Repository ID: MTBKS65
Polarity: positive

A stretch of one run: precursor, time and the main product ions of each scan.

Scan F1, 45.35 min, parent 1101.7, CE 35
339.2 / 60, 372.3 / 42, 391.2 / 60, 485.3 / 208, 486.3 / 75, 504.3 / 38, 514.3 / 28, 598.2 / 31, 607.3 / 100, 619.5 / 21, 632.3 / 23, 647.3 / 348, 665.3 / 1000, 859.4 / 35, 874.7 / 20, 875.6 / 20, 891.4 / 90, 892.5 / 57, 970.5 / 89, 988.5 / 32, 1043.5 / 154, 1073.5 / 44, 1083.5 / 321

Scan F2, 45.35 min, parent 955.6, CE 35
337.4 / 208, 343.4 / 385, 357.1 / 150, 361.2 / 140, 370.5 / 70, 399.5 / 240, 401.0 / 202, 411.4 / 75, 434.5 / 126, 473.5 / 87, 498.2 / 116, 503.7 / 162, 539.5 / 167, 544.7 / 155, 596.5 / 205, 609.4 / 229, 613.6 / 1000, 614.4 / 753, 616.7 / 38, 643.3 / 98, 721.4 / 126, 728.2 / 159, 775.2 / 103, 793.7 / 159, 807.6 / 188, 809.7 / 277, 826.4 / 496, 863.5 / 154, 865.8 / 74, 919.1 / 364, 937.2 / 304, 939.0 / 61

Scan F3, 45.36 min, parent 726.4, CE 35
279.1 / 108, 303.0 / 61, 339.8 / 22, 410.0 / 116, 413.2 / 37, 433.3 / 55, 435.4 / 170, 451.4 / 65, 465.5 / 214, 469.4 / 47, 479.3 / 36, 507.4 / 43, 545.3 / 408, 546.5 / 26, 563.0 / 130, 572.3 / 59, 585.5 / 158, 597.5 / 93, 601.0 / 38, 603.2 / 59, 607.5 / 172, 608.2 / 814, 609.3 / 1000, 611.7 / 34, 613.2 / 44, 615.3 / 68, 627.2 / 192, 628.2 / 75, 637.5 / 93, 643.0 / 74, 665.9 / 216, 685.2 / 104, 707.3 / 478, 708.6 / 259, 709.3 / 121, 726.6 / 94

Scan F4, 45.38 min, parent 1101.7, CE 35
339.3 / 69, 357.3 / 20, 372.3 / 20, 391.2 / 29, 485.2 / 196, 486.3 / 88, 504.3 / 45, 514.4 / 31, 536.3 / 23, 598.3 / 24, 607.3 / 131, 632.2 / 25, 637.3 / 22, 647.3 / 338, 665.3 / 1000, 712.3 / 23, 745.3 / 49, 891.5 / 79, 892.5 / 51, 922.7 / 21, 970.5 / 66, 988.3 / 31, 1043.5 / 181, 1073.6 / 28, 1083.6 / 321

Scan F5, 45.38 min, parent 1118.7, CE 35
496.4 / 93, 557.7 / 274, 747.2 / 779, 781.5 / 343, 796.6 / 343, 820.1 / 750, 871.5 / 652, 877.9 / 812, 879.6 / 1000, 908.5 / 369, 962.3 / 508, 1091.9 / 633, 1100.6 / 126

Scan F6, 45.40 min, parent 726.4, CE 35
309.1 / 22, 317.3 / 24, 320.3 / 99, 330.3 / 46, 366.7 / 68, 378.2 / 44, 427.3 / 37, 435.1 / 32, 479.0 / 80, 487.2 / 27, 488.9 / 29, 495.1 / 51, 509.3 / 23, 516.3 / 24, 530.2 / 21, 541.3 / 59, 553.4 / 27, 562.8 / 174, 567.1 / 26, 581.1 / 51, 584.2 / 47, 585.2 / 137, 608.3 / 1000, 609.4 / 931, 613.6 / 97, 625.6 / 24, 627.3 / 229, 633.4 / 58, 646.5 / 51, 660.4 / 24, 668.7 / 46, 688.8 / 103, 696.1 / 50, 707.2 / 168, 708.1 / 26, 717.9 / 61

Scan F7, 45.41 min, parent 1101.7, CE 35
339.3 / 48, 357.2 / 22, 372.2 / 21, 485.4 / 174, 486.3 / 45, 504.4 / 50, 598.4 / 34, 607.3 / 94, 632.4 / 42, 647.3 / 272, 665.3 / 1000, 745.4 / 39, 834.5 / 26, 859.2 / 24, 873.5 / 20, 891.4 / 69, 892.4 / 58, 970.5 / 76, 988.5 / 36, 1043.5 / 154, 1073.5 / 25, 1083.6 / 334

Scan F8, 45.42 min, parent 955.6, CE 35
335.3 / 608, 355.2 / 100, 408.3 / 407, 489.2 / 114, 513.4 / 219, 532.1 / 100, 594.5 / 64, 610.4 / 242, 614.7 / 376, 660.7 / 323, 696.4 / 154, 793.0 / 344, 815.8 / 422, 830.0 / 504, 865.4 / 240, 873.8 / 1000, 937.1 / 569, 937.8 / 311

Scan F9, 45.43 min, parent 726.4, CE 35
335.2 / 49, 348.1 / 34, 363.5 / 45, 364.5 / 37, 387.4 / 23, 421.7 / 38, 515.5 / 63, 532.5 / 43, 544.8 / 40, 562.4 / 116, 563.3 / 111, 594.3 / 82, 608.2 / 490, 609.3 / 1000, 614.2 / 24, 624.4 / 25, 626.4 / 29, 628.2 / 33, 690.4 / 42, 707.4 / 174, 708.0 / 25, 709.0 / 130

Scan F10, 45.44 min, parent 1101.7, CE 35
339.3 / 58, 372.3 / 38, 391.3 / 37, 485.3 / 252, 486.3 / 101, 504.2 / 45, 514.2 / 38, 536.2 / 26, 598.3 / 35, 607.2 / 122, 619.4 / 22, 647.3 / 320, 665.4 / 1000, 730.4 / 24, 745.5 / 32, 873.4 / 20, 891.4 / 97, 892.5 / 64, 970.6 / 79, 988.4 / 41, 1043.4 / 182, 1073.6 / 31, 1083.1 / 28, 1083.7 / 292

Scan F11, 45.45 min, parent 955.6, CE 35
336.7 / 88, 337.6 / 140, 338.3 / 68, 449.2 / 104, 503.5 / 31, 552.2 / 51, 570.5 / 564, 597.0 / 205, 610.5 / 276, 613.6 / 928, 614.6 / 1000, 637.4 / 54, 660.4 / 61, 667.6 / 108, 693.1 / 144, 700.5 / 78, 710.5 / 203, 715.2 / 104, 728.8 / 91, 758.6 / 58, 792.7 / 237, 819.0 / 55, 826.8 / 416, 869.6 / 268, 873.6 / 158, 874.5 / 426, 909.4 / 41, 937.3 / 122

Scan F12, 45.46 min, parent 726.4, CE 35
355.5 / 109, 377.4 / 36, 453.3 / 112, 488.2 / 36, 504.0 / 38, 580.9 / 29, 585.6 / 73, 607.7 / 48, 608.6 / 516, 609.3 / 1000, 649.8 / 92, 654.6 / 65, 681.8 / 40, 694.1 / 30, 699.5 / 57, 707.6 / 223, 708.4 / 96, 709.5 / 45

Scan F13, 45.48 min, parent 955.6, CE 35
317.1 / 84, 341.4 / 101, 368.3 / 92, 408.3 / 140, 412.1 / 171, 433.2 / 234, 436.1 / 101, 475.7 / 121, 488.9 / 57, 497.6 / 59, 561.6 / 71, 596.5 / 46, 613.6 / 1000, 614.5 / 386, 644.2 / 206, 659.9 / 218, 676.0 / 109, 722.8 / 40, 725.5 / 68, 742.4 / 231, 773.2 / 222, 780.6 / 143, 793.6 / 73, 809.2 / 163, 815.3 / 99, 823.7 / 99, 831.5 / 182, 832.2 / 73, 838.4 / 171, 850.8 / 34, 858.5 / 134, 877.5 / 46, 908.8 / 144, 924.8 / 294, 938.8 / 143, 940.0 / 70

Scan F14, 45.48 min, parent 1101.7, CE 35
339.2 / 42, 357.3 / 24, 372.3 / 33, 391.3 / 34, 485.3 / 169, 486.3 / 103, 504.2 / 41, 514.4 / 35, 598.4 / 32, 607.2 / 95, 632.3 / 39, 647.3 / 375, 665.2 / 1000, 745.3 / 26, 875.5 / 23, 891.4 / 91, 892.4 / 54, 970.4 / 73, 988.5 / 63, 1043.4 / 220, 1073.5 / 26, 1083.5 / 362

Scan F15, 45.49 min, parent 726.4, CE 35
229.1 / 112, 317.3 / 69, 365.4 / 33, 368.0 / 32, 398.2 / 28, 406.2 / 28, 470.0 / 71, 514.2 / 27, 521.3 / 37, 527.4 / 32, 563.1 / 144, 578.5 / 55, 585.2 / 135, 593.1 / 75, 608.4 / 892, 609.4 / 1000, 624.3 / 81, 627.4 / 257, 634.6 / 54, 638.2 / 74, 641.6 / 50, 666.0 / 34, 667.6 / 40, 689.5 / 64, 690.3 / 23, 707.2 / 84, 708.3 / 106, 710.4 / 316

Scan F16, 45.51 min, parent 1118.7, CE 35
513.3 / 722, 544.2 / 488, 583.1 / 166, 597.7 / 346, 609.5 / 128, 735.0 / 700, 752.4 / 498, 763.6 / 366, 782.3 / 231, 795.5 / 147, 849.6 / 742, 892.2 / 214, 915.4 / 278, 944.7 / 442, 962.6 / 894, 978.5 / 430, 1005.5 / 692, 1008.7 / 145, 1021.8 / 413, 1028.7 / 375, 1054.7 / 570, 1061.9 / 406, 1075.6 / 567, 1091.4 / 1000, 1092.0 / 239

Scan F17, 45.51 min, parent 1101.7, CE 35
339.2 / 57, 357.4 / 20, 372.3 / 34, 391.3 / 24, 485.3 / 225, 486.2 / 70, 504.3 / 26, 536.2 / 30, 598.4 / 25, 607.3 / 87, 619.2 / 26, 647.3 / 306, 665.3 / 1000, 745.4 / 39, 874.3 / 22, 875.4 / 24, 891.4 / 107, 892.3 / 69, 970.5 / 52, 988.6 / 38, 1043.4 / 193, 1073.5 / 43, 1083.6 / 324

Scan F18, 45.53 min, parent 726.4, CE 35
310.2 / 33, 311.5 / 137, 387.5 / 74, 411.3 / 26, 423.1 / 101, 448.3 / 61, 470.2 / 88, 503.3 / 28, 555.5 / 46, 564.8 / 33, 572.3 / 89, 590.0 / 217, 607.5 / 90, 608.5 / 576, 609.4 / 1000, 613.3 / 21, 627.7 / 69, 628.4 / 91, 684.3 / 89, 709.0 / 150

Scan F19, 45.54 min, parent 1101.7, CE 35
339.2 / 62, 372.1 / 22, 391.3 / 21, 485.3 / 190, 486.2 / 86, 504.2 / 53, 514.2 / 24, 598.2 / 29, 607.2 / 92, 619.3 / 26, 632.2 / 24, 637.4 / 22, 647.3 / 286, 665.3 / 1000, 745.3 / 37, 834.5 / 21, 891.4 / 75, 892.4 / 35, 970.5 / 88, 988.5 / 41, 1043.5 / 161, 1073.5 / 25, 1083.6 / 345

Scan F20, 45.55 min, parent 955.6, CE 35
333.6 / 97, 336.4 / 36, 351.4 / 124, 370.2 / 49, 447.6 / 131, 463.5 / 104, 503.3 / 301, 511.3 / 114, 543.7 / 49, 566.0 / 348, 596.0 / 236, 612.9 / 362, 613.8 / 1000, 614.7 / 347, 625.4 / 46, 630.4 / 153, 641.4 / 172, 671.8 / 226, 675.2 / 148, 698.4 / 63, 700.9 / 163, 757.4 / 73, 815.2 / 199, 824.5 / 247, 874.2 / 961, 874.9 / 167, 897.6 / 169, 926.4 / 156, 929.6 / 53, 937.4 / 158

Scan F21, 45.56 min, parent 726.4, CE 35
290.9 / 85, 300.2 / 103, 309.2 / 47, 325.5 / 111, 349.2 / 86, 355.6 / 22, 363.3 / 30, 369.5 / 20, 407.4 / 48, 432.5 / 20, 445.1 / 41, 453.3 / 51, 455.5 / 23, 464.3 / 22, 479.1 / 143, 564.5 / 51, 585.3 / 130, 586.1 / 215, 608.4 / 323, 609.4 / 1000, 612.7 / 53, 627.5 / 360, 628.2 / 156, 639.4 / 67, 648.9 / 32, 652.6 / 91, 677.2 / 43, 679.2 / 27, 680.3 / 81, 702.5 / 107, 707.5 / 97, 708.7 / 155

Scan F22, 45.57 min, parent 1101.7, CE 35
339.3 / 50, 391.2 / 37, 485.3 / 166, 486.4 / 80, 504.2 / 62, 514.3 / 38, 536.3 / 24, 607.3 / 105, 632.4 / 44, 647.2 / 301, 665.2 / 1000, 745.3 / 38, 834.5 / 26, 859.4 / 20, 891.5 / 57, 892.4 / 48, 970.5 / 77, 988.5 / 54, 1042.8 / 22, 1043.5 / 156, 1073.5 / 34, 1083.6 / 322

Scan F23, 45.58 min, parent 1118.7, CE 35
503.4 / 693, 692.9 / 1000, 738.7 / 668, 795.2 / 250, 833.4 / 585, 877.4 / 555, 931.8 / 257, 958.9 / 633, 962.5 / 813, 985.5 / 146, 999.6 / 168, 1020.7 / 329, 1026.2 / 248, 1028.6 / 550, 1090.9 / 95, 1091.7 / 817, 1100.5 / 599

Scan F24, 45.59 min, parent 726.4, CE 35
273.3 / 117, 313.1 / 84, 429.3 / 140, 457.7 / 51, 469.9 / 65, 529.3 / 28, 551.5 / 38, 563.5 / 68, 564.3 / 43, 584.3 / 33, 607.8 / 214, 608.4 / 414, 609.3 / 1000, 614.6 / 58, 621.8 / 46, 627.4 / 59, 639.3 / 68, 656.1 / 35, 663.7 / 107, 666.5 / 30, 690.4 / 68, 698.0 / 39, 708.3 / 96

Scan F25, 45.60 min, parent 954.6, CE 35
309.2 / 74, 331.1 / 112, 352.0 / 128, 356.3 / 323, 395.5 / 295, 425.3 / 182, 475.6 / 100, 485.6 / 167, 497.1 / 433, 498.9 / 135, 529.7 / 139, 531.2 / 89, 543.6 / 124, 545.3 / 85, 571.7 / 251, 582.4 / 223, 595.7 / 393, 609.3 / 114, 613.2 / 1000, 613.9 / 397, 629.5 / 205, 656.4 / 66, 659.5 / 360, 660.4 / 179, 697.5 / 423, 705.1 / 473, 736.7 / 92, 746.6 / 207, 768.9 / 219, 791.9 / 394, 792.5 / 132, 840.0 / 416, 873.3 / 219, 936.1 / 446, 937.8 / 486, 938.4 / 212

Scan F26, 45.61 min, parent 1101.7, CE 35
339.2 / 46, 391.3 / 28, 485.3 / 180, 486.2 / 70, 504.4 / 48, 536.2 / 28, 598.4 / 37, 607.3 / 69, 632.4 / 37, 637.3 / 21, 647.3 / 282, 665.3 / 1000, 745.5 / 28, 891.5 / 65, 892.4 / 52, 970.5 / 54, 988.4 / 46, 1043.5 / 172, 1073.6 / 27, 1083.6 / 262

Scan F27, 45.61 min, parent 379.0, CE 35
310.0 / 314, 311.0 / 1000

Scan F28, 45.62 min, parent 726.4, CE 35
361.5 / 78, 400.1 / 73, 530.6 / 62, 545.5 / 68, 568.8 / 73, 594.6 / 34, 608.2 / 399, 609.3 / 1000, 613.5 / 65, 627.3 / 117, 640.0 / 21, 641.8 / 122, 666.6 / 29, 707.8 / 64, 711.1 / 67

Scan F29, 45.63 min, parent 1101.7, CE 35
339.2 / 79, 372.1 / 22, 391.2 / 32, 485.3 / 229, 486.2 / 112, 504.3 / 31, 514.3 / 28, 598.2 / 37, 607.3 / 101, 632.4 / 26, 647.2 / 323, 665.3 / 1000, 745.4 / 35, 859.4 / 23, 891.4 / 77, 892.5 / 62, 970.4 / 45, 988.3 / 40, 1043.4 / 178, 1073.5 / 34, 1083.5 / 354

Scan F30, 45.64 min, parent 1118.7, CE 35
360.5 / 255, 588.3 / 202, 600.2 / 63, 799.3 / 118, 834.1 / 378, 859.5 / 273, 877.5 / 81, 914.6 / 391, 920.3 / 297, 962.5 / 360, 983.6 / 554, 988.9 / 171, 990.3 / 562, 1008.7 / 779, 1047.9 / 70, 1089.6 / 75, 1091.8 / 1000, 1102.0 / 123

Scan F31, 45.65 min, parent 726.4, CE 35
219.3 / 24, 333.3 / 66, 351.5 / 43, 363.5 / 102, 383.4 / 49, 457.2 / 66, 465.3 / 85, 471.5 / 36, 472.6 / 56, 473.3 / 32, 503.1 / 23, 508.4 / 46, 524.4 / 38, 553.7 / 48, 564.0 / 23, 575.3 / 45, 577.4 / 85, 585.2 / 46, 591.4 / 48, 608.2 / 1000, 609.3 / 727, 613.3 / 67, 627.3 / 58, 642.5 / 28, 665.6 / 55, 693.9 / 95, 707.6 / 77, 708.4 / 116

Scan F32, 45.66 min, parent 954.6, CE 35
333.2 / 36, 335.6 / 46, 386.3 / 31, 443.3 / 29, 447.5 / 44, 461.2 / 35, 479.4 / 84, 491.3 / 72, 499.4 / 26, 538.2 / 36, 595.7 / 149, 613.4 / 1000, 628.6 / 25, 630.1 / 27, 654.4 / 67, 656.5 / 40, 675.4 / 24, 685.9 / 55, 697.5 / 35, 701.6 / 56, 739.2 / 41, 753.1 / 86, 757.0 / 80, 772.2 / 40, 791.0 / 40, 807.4 / 24, 809.7 / 50, 823.3 / 83, 839.9 / 44, 842.1 / 85, 873.8 / 88, 882.5 / 35, 926.8 / 117, 935.7 / 140, 936.5 / 82, 938.0 / 122

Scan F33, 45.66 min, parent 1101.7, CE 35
339.2 / 53, 391.2 / 40, 485.3 / 227, 486.2 / 75, 504.4 / 39, 514.2 / 34, 598.3 / 31, 607.4 / 104, 619.3 / 21, 632.2 / 21, 637.3 / 23, 647.3 / 281, 665.3 / 1000, 712.5 / 21, 745.3 / 29, 834.5 / 28, 873.4 / 20, 875.4 / 24, 891.5 / 91, 892.5 / 72, 970.5 / 55, 988.5 / 42, 1043.4 / 177, 1073.6 / 33, 1083.7 / 354

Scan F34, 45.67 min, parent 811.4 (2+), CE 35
666.2 / 101, 680.2 / 366, 680.9 / 72, 681.5 / 22, 722.7 / 143, 723.6 / 28, 727.7 / 35, 728.3 / 33, 736.7 / 1000, 737.6 / 181, 779.9 / 21, 787.8 / 59, 788.6 / 162, 793.2 / 51, 794.1 / 36, 801.7 / 34, 994.5 / 28, 995.5 / 20, 1065.6 / 50, 1066.6 / 46, 1164.6 / 122, 1165.7 / 125, 1166.7 / 26, 1221.6 / 48, 1222.6 / 43

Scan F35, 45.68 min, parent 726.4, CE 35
269.1 / 89, 283.0 / 64, 371.2 / 47, 384.9 / 72, 389.3 / 98, 403.1 / 56, 408.3 / 45, 442.3 / 75, 443.1 / 66, 448.3 / 49, 463.3 / 34, 464.5 / 37, 490.4 / 133, 514.5 / 30, 515.8 / 44, 563.8 / 272, 585.4 / 159, 597.3 / 238, 608.4 / 806, 609.5 / 1000, 613.5 / 23, 627.3 / 142, 651.3 / 177, 652.3 / 74, 675.6 / 63, 681.4 / 38, 685.5 / 96, 697.6 / 32, 708.2 / 167

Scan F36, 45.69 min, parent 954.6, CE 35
299.6 / 43, 309.4 / 45, 323.4 / 40, 329.2 / 59, 333.4 / 66, 345.3 / 65, 389.1 / 60, 397.5 / 57, 477.4 / 38, 500.2 / 57, 501.4 / 101, 503.5 / 219, 505.5 / 47, 551.0 / 47, 586.3 / 52, 595.3 / 269, 609.3 / 129, 613.3 / 1000, 667.0 / 61, 683.1 / 53, 699.6 / 125, 702.6 / 80, 707.8 / 36, 713.4 / 63, 727.4 / 113, 757.2 / 42, 791.9 / 72, 807.0 / 65, 829.6 / 53, 831.6 / 74, 836.6 / 126, 850.2 / 242, 865.8 / 177, 931.5 / 85, 935.2 / 41, 937.7 / 296

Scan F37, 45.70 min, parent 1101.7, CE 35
339.1 / 63, 372.3 / 23, 391.2 / 41, 485.3 / 234, 486.3 / 91, 504.2 / 46, 514.2 / 36, 536.2 / 26, 607.3 / 90, 632.4 / 55, 637.3 / 27, 647.3 / 338, 665.3 / 1000, 745.3 / 58, 834.3 / 28, 873.6 / 32, 891.4 / 84, 892.3 / 72, 970.6 / 58, 988.4 / 45, 1043.0 / 25, 1043.6 / 159, 1073.5 / 31, 1083.0 / 25, 1083.6 / 257

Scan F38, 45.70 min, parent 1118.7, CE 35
607.4 / 250, 623.3 / 124, 715.6 / 58, 785.6 / 179, 789.6 / 129, 877.3 / 159, 880.8 / 468, 928.6 / 136, 956.0 / 118, 961.4 / 210, 962.8 / 315, 980.0 / 124, 1074.4 / 104, 1075.7 / 319, 1089.9 / 74, 1091.3 / 1000, 1092.0 / 298, 1099.8 / 84, 1100.6 / 213

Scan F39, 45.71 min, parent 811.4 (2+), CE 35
308.3 / 24, 538.2 / 26, 666.1 / 153, 666.8 / 47, 680.1 / 444, 681.0 / 112, 722.9 / 148, 723.6 / 32, 727.7 / 36, 728.5 / 25, 736.7 / 1000, 737.5 / 160, 787.8 / 61, 788.6 / 182, 793.2 / 56, 794.0 / 56, 801.6 / 30, 994.5 / 36, 995.6 / 29, 1065.5 / 72, 1066.5 / 63, 1067.5 / 26, 1164.6 / 133, 1165.6 / 123, 1166.4 / 31, 1221.6 / 47, 1222.6 / 65, 1223.5 / 33

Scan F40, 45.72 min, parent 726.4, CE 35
279.1 / 142, 333.4 / 57, 350.3 / 232, 369.6 / 104, 373.3 / 36, 377.3 / 95, 434.1 / 68, 470.7 / 120, 485.2 / 39, 500.2 / 65, 515.5 / 62, 517.0 / 92, 522.5 / 33, 529.1 / 89, 545.0 / 119, 546.9 / 82, 563.1 / 62, 564.4 / 186, 585.1 / 103, 586.8 / 38, 590.1 / 164, 591.2 / 108, 607.8 / 253, 608.6 / 1000, 609.4 / 871, 613.2 / 335, 614.4 / 73, 623.5 / 52, 632.8 / 94, 639.8 / 31, 663.5 / 109, 679.4 / 102, 688.9 / 260, 694.5 / 102, 707.5 / 337, 708.4 / 97
